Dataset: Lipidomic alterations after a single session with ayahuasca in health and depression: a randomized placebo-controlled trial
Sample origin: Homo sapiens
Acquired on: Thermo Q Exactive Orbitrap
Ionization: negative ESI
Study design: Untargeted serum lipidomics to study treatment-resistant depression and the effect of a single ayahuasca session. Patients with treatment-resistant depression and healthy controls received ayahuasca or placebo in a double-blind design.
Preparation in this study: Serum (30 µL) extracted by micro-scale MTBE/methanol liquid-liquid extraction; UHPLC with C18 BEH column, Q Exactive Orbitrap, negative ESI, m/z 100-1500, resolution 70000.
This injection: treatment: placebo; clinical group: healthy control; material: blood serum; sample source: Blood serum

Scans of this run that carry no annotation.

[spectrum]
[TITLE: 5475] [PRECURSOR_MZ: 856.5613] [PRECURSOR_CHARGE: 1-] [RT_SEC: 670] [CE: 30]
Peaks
mz:61.988 int:100
mz:141.017 int:7
mz:465.253 int:29
mz:466.255 int:42
mz:467.253 int:30
mz:468.254 int:6
mz:794.572 int:9
mz:795.572 int:8
mz:796.572 int:4

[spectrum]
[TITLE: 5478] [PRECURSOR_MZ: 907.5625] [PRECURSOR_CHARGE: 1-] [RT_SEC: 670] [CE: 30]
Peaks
mz:68.996 int:39
mz:112.986 int:100
mz:543.230 int:5

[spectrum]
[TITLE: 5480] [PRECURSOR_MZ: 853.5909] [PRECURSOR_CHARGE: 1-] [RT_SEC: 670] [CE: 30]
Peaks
mz:447.243 int:5
mz:465.253 int:100
mz:466.255 int:34
mz:467.253 int:6
mz:793.570 int:16
mz:794.572 int:11

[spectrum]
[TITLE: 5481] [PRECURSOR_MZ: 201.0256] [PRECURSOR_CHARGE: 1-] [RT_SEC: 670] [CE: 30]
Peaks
mz:59.014 int:100
mz:125.097 int:3
mz:157.036 int:8
mz:159.015 int:4
mz:174.992 int:4
mz:199.170 int:6
mz:201.026 int:17

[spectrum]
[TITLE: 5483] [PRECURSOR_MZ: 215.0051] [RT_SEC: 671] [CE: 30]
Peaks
mz:59.014 int:100
mz:154.947 int:18
mz:174.992 int:55

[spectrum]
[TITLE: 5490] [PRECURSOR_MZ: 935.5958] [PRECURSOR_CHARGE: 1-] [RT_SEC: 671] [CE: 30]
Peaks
mz:112.986 int:9
mz:139.007 int:7
mz:141.017 int:37
mz:217.003 int:3
mz:447.242 int:4
mz:465.253 int:100
mz:466.255 int:30
mz:467.253 int:5
mz:487.235 int:4
mz:793.570 int:22
mz:794.571 int:16
mz:795.569 int:3
mz:815.550 int:5
mz:816.551 int:5
mz:875.545 int:3

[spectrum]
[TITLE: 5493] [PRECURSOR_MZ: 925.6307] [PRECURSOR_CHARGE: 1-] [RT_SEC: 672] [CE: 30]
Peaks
mz:208.976 int:5
mz:282.995 int:7
mz:447.242 int:7
mz:521.261 int:21
mz:522.264 int:8
mz:537.293 int:100
mz:538.294 int:41
mz:539.289 int:7
mz:775.559 int:24
mz:776.561 int:14
mz:865.609 int:30
mz:866.611 int:23
mz:867.612 int:4

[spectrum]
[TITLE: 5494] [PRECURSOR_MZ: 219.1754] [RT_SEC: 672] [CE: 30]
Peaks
mz:59.014 int:100
mz:60.017 int:10
mz:61.988 int:36
mz:174.992 int:38
mz:175.996 int:11
mz:178.985 int:6
mz:217.003 int:20
mz:219.175 int:94

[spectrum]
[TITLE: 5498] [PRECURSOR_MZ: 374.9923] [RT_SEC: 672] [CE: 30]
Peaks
mz:59.014 int:40
mz:61.988 int:4
mz:87.009 int:3
mz:174.992 int:18
mz:217.003 int:100
mz:218.006 int:7
mz:226.987 int:3
mz:314.874 int:3
mz:374.993 int:3

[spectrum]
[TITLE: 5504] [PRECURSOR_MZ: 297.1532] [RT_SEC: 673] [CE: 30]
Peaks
mz:59.014 int:44
mz:174.992 int:23
mz:183.012 int:4
mz:217.003 int:100
mz:297.153 int:53

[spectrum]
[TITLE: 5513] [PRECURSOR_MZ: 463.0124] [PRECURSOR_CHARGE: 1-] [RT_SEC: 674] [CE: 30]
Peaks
mz:59.014 int:26
mz:61.988 int:13
mz:174.992 int:7
mz:217.003 int:100
mz:218.006 int:7
mz:299.006 int:9

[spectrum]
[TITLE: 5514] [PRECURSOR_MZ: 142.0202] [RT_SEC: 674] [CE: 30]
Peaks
mz:59.014 int:100

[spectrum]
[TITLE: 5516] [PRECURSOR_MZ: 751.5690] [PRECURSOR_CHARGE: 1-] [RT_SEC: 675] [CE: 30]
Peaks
mz:59.014 int:58
mz:61.988 int:100
mz:71.902 int:6
mz:103.985 int:6
mz:303.232 int:9
mz:378.320 int:6
mz:396.041 int:6
mz:701.558 int:6

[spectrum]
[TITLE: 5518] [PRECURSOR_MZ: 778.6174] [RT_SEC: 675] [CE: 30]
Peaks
mz:59.014 int:45
mz:61.988 int:100
mz:387.276 int:3
mz:388.278 int:4
mz:716.594 int:14
mz:717.594 int:13
mz:718.595 int:5

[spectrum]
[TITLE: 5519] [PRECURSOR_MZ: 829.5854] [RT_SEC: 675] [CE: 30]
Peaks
mz:68.996 int:38
mz:112.986 int:100
mz:465.253 int:10
mz:466.256 int:3

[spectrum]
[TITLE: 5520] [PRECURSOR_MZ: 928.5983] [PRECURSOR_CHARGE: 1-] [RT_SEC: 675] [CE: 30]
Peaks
mz:208.976 int:7
mz:209.976 int:3
mz:213.150 int:6
mz:282.995 int:7
mz:283.997 int:5
mz:284.994 int:5
mz:447.244 int:7
mz:448.245 int:6
mz:449.242 int:4
mz:521.259 int:13
mz:522.263 int:21
mz:523.262 int:18
mz:524.263 int:5
mz:537.293 int:61
mz:538.294 int:100
mz:539.292 int:78
mz:540.291 int:28
mz:541.289 int:7
mz:761.534 int:3
mz:775.560 int:7
mz:776.558 int:29
mz:777.558 int:26
mz:778.558 int:10
mz:779.561 int:6
mz:850.572 int:4
mz:851.581 int:4
mz:866.611 int:39
mz:867.611 int:42
mz:868.611 int:23
mz:869.614 int:8
mz:926.580 int:5

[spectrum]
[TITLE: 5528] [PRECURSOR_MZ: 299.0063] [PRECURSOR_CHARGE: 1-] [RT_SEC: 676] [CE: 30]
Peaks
mz:59.014 int:55
mz:174.992 int:24
mz:217.003 int:100
mz:218.006 int:8
mz:297.153 int:16
mz:297.243 int:6

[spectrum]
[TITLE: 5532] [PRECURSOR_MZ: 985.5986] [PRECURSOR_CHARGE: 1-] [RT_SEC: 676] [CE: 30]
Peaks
mz:102.959 int:3
mz:112.986 int:5
mz:116.972 int:3
mz:268.943 int:9
mz:269.212 int:3
mz:269.249 int:7
mz:507.207 int:9
mz:581.229 int:8
mz:582.233 int:4
mz:597.260 int:21
mz:598.262 int:8
mz:615.270 int:5
mz:616.272 int:3
mz:617.270 int:3
mz:835.532 int:4
mz:909.539 int:4
mz:925.576 int:100
mz:926.578 int:83
mz:927.576 int:16

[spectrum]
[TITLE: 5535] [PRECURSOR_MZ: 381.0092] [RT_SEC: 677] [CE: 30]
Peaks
mz:59.014 int:18
mz:61.988 int:7
mz:174.992 int:12
mz:217.003 int:100
mz:218.006 int:7
mz:283.264 int:8
mz:297.153 int:5
mz:299.259 int:5

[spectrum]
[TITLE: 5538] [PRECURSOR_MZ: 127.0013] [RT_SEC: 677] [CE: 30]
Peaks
mz:59.014 int:14
mz:79.957 int:4
mz:96.960 int:100
mz:98.956 int:12
mz:124.991 int:55

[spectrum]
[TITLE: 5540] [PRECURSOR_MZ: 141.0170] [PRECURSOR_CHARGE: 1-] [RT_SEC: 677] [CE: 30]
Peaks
mz:59.014 int:100

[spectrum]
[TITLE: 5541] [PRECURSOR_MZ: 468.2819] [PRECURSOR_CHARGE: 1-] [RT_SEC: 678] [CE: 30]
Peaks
mz:59.014 int:76
mz:60.017 int:4
mz:61.988 int:100
mz:141.017 int:5
mz:311.168 int:3
mz:406.288 int:9
mz:407.286 int:7

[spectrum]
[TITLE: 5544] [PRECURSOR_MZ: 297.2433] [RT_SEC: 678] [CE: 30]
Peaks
mz:59.014 int:44
mz:174.992 int:22
mz:183.012 int:4
mz:217.003 int:100
mz:297.244 int:12

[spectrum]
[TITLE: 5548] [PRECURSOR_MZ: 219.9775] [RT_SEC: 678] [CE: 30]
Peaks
mz:59.014 int:89
mz:60.017 int:13
mz:61.018 int:6
mz:61.988 int:100
mz:174.992 int:9
mz:175.996 int:13
mz:176.999 int:5
mz:178.985 int:20
mz:218.006 int:13

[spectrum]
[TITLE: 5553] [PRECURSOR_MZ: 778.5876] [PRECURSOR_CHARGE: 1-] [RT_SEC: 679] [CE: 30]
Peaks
mz:59.014 int:48
mz:61.988 int:100
mz:716.594 int:15
mz:717.594 int:16
mz:718.594 int:5

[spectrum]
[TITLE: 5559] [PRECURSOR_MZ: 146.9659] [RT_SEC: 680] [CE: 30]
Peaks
mz:59.014 int:6
mz:61.988 int:100

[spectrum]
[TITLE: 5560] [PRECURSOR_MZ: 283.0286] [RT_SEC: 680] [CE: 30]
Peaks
mz:59.014 int:56
mz:116.972 int:6
mz:118.969 int:7
mz:124.992 int:10
mz:157.035 int:6
mz:201.025 int:100
mz:202.027 int:23
mz:202.987 int:8
mz:203.023 int:5
mz:217.003 int:7
mz:239.202 int:6
mz:281.248 int:18

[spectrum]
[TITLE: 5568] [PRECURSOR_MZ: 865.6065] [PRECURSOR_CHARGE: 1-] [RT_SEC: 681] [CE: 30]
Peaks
mz:61.988 int:23
mz:145.051 int:5
mz:208.976 int:7
mz:255.233 int:10
mz:282.995 int:10
mz:303.233 int:5
mz:329.248 int:16
mz:447.243 int:10
mz:448.245 int:4
mz:521.260 int:23
mz:522.263 int:10
mz:537.293 int:100
mz:538.294 int:38
mz:539.294 int:7
mz:759.529 int:3
mz:775.558 int:26
mz:776.561 int:18
mz:777.552 int:4
mz:792.544 int:5
mz:849.575 int:3
mz:865.609 int:23

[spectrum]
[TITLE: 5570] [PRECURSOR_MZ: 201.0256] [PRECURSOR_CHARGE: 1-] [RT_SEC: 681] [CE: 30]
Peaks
mz:59.014 int:100
mz:125.097 int:4
mz:157.036 int:8
mz:159.015 int:4
mz:174.992 int:4
mz:199.171 int:6
mz:201.025 int:18

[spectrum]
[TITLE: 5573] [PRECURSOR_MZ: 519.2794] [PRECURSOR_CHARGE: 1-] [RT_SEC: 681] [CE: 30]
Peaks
mz:57.035 int:4
mz:59.014 int:15
mz:61.988 int:24
mz:68.996 int:37
mz:97.066 int:4
mz:112.986 int:100
mz:113.061 int:4
mz:192.959 int:7
mz:217.003 int:6
mz:459.330 int:4
